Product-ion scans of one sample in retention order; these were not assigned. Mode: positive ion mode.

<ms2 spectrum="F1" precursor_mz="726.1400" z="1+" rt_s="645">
<mzs>726.140 91.057 534.970 225.043 608.989 520.916 114.074 592.965 538.931 78.036</mzs>
<intensities>100 66 13 9 7 2 2 2 1 1</intensities>
</ms2>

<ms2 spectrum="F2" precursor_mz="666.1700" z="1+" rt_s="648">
<mzs>666.175 91.057 460.952 167.056 478.963 149.045 225.045 114.073 93.037 447.348 344.978</mzs>
<intensities>100 34 32 22 15 9 2 2 2 1 1</intensities>
</ms2>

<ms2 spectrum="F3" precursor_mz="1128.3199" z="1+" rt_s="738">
<mzs>299.061 239.095 91.057 359.029 355.070 167.055 225.043 285.010 429.089 221.085 149.046 281.051 344.977 342.998 415.036 418.997 295.102 283.031</mzs>
<intensities>100 93 74 70 63 58 46 36 32 21 20 10 10 10 9 8 5 4</intensities>
</ms2>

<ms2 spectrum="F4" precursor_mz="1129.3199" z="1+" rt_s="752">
<mzs>299.061 91.058 239.095 355.070 225.043 359.029 167.056 300.062 285.010 360.029 429.089 356.072 430.090 149.045 221.086 240.096 344.976 281.051</mzs>
<intensities>100 100 89 64 64 64 54 35 35 29 26 25 21 21 20 20 19 14</intensities>
</ms2>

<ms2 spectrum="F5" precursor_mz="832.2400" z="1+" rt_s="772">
<mzs>299.061 355.070 91.057 239.095 285.010 167.056 359.028 225.043 373.079 221.085 344.977 149.045 418.994 281.051 283.031 415.038 239.073 752.622</mzs>
<intensities>100 86 65 56 49 41 25 24 18 18 16 15 11 10 10 6 4 4</intensities>
</ms2>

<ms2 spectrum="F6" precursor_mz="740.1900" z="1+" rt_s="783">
<mzs>740.193 167.056 534.971 91.058 149.045 418.994 552.983 460.955 299.063 518.940 400.987 225.045 536.953 535.050 283.031 239.097 162.020 164.816</mzs>
<intensities>100 44 44 34 19 9 6 6 6 6 2 2 2 2 2 1 1 1</intensities>
</ms2>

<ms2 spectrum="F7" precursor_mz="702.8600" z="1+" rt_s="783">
<mzs>226.952 158.964 90.977 362.926 227.201 430.915 294.939</mzs>
<intensities>100 46 32 15 6 6 6</intensities>
</ms2>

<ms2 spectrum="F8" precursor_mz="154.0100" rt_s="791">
<mzs>112.967 84.960 90.001 130.978 101.012 113.964 130.989 102.971 99.006 112.978 89.951 141.959 89.002 89.962 90.020 113.017 119.957 131.975</mzs>
<intensities>100 84 41 35 28 21 19 17 17 17 16 15 14 12 11 11 11 10</intensities>
</ms2>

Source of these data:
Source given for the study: environmental samples
Acquired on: Q Exactive
Material: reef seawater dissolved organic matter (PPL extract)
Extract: solid-phase extraction (PPL)
Setting: coral reef, Moorea
Title: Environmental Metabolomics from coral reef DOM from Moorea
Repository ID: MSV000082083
